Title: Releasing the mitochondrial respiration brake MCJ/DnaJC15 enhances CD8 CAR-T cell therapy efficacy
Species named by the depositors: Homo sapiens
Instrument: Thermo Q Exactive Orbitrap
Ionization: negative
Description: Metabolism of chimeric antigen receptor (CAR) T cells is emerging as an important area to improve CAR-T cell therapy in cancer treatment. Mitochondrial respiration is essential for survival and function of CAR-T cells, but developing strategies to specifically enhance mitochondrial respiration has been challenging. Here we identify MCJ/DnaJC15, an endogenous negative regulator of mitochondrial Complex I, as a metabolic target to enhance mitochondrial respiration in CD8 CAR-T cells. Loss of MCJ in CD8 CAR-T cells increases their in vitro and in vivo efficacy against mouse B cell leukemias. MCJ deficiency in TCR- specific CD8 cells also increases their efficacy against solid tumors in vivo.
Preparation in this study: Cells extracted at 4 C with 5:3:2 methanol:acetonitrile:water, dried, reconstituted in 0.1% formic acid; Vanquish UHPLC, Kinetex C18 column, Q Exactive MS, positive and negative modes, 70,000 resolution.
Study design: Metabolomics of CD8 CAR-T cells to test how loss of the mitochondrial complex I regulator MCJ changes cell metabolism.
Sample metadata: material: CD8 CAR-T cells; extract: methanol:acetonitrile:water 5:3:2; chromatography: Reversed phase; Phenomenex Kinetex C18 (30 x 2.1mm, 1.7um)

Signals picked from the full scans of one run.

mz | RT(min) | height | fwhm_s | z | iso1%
83.024 | 0.06 | 3.4e4 | 4 | - | -
116.927 | 0.17 | 4.9e5 | 9 | - | -
106.927 | 0.17 | 6.6e3 | 3 | - | -
213.908 | 0.19 | 3.1e4 | 1 | - | -
196.894 | 0.20 | 1.4e6 | 2 | - | -
178.883 | 0.20 | 4.4e5 | 2 | - | -
338.988 | 0.20 | 2.7e5 | 2 | - | -
197.894 | 0.20 | 1.5e5 | 2 | - | -
129.018 | 0.20 | 7.1e3 | 1 | - | -
96.968 | 0.21 | 3.2e7 | 2 | 1 | 0
78.957 | 0.21 | 1.3e7 | 2 | - | -
194.945 | 0.21 | 9.1e6 | 2 | - | -
176.935 | 0.21 | 7.8e6 | 2 | - | -
134.893 | 0.21 | 2.7e6 | 2 | - | -
216.928 | 0.21 | 2.1e6 | 1 | - | -
198.917 | 0.21 | 1.1e6 | 1 | - | -
136.890 | 0.21 | 9.0e5 | 2 | - | -
135.893 | 0.21 | 2.9e5 | 2 | - | -
191.019 | 0.21 | 2.2e5 | 2 | - | -
98.954 | 0.21 | 1.3e5 | 1 | - | -
137.891 | 0.21 | 1.1e5 | 2 | - | -
80.962 | 0.21 | 6.3e4 | 2 | - | -
111.007 | 0.21 | 3.6e4 | 1 | - | -
154.927 | 0.21 | 3.3e6 | 1 | - | -
132.945 | 0.21 | 1.3e6 | 1 | - | -
156.924 | 0.21 | 1.1e6 | 1 | - | -
336.887 | 0.21 | 8.3e5 | 1 | - | -
212.886 | 0.21 | 7.6e5 | 1 | - | -
214.883 | 0.21 | 5.1e5 | 1 | - | -
141.016 | 0.21 | 5.1e5 | 1 | - | -
146.045 | 0.21 | 5.0e5 | 1 | - | -
133.013 | 0.21 | 4.8e5 | 1 | - | -
136.916 | 0.21 | 4.1e5 | 1 | - | -
99.924 | 0.21 | 4.1e5 | 1 | - | -
128.034 | 0.21 | 2.6e5 | 1 | - | -
178.972 | 0.21 | 2.4e5 | 2 | - | -
138.913 | 0.21 | 1.4e5 | 1 | - | -
132.029 | 0.21 | 1.3e5 | 1 | - | -
115.002 | 0.21 | 7.1e4 | 1 | - | -
92.927 | 0.22 | 1.2e7 | 3 | - | -
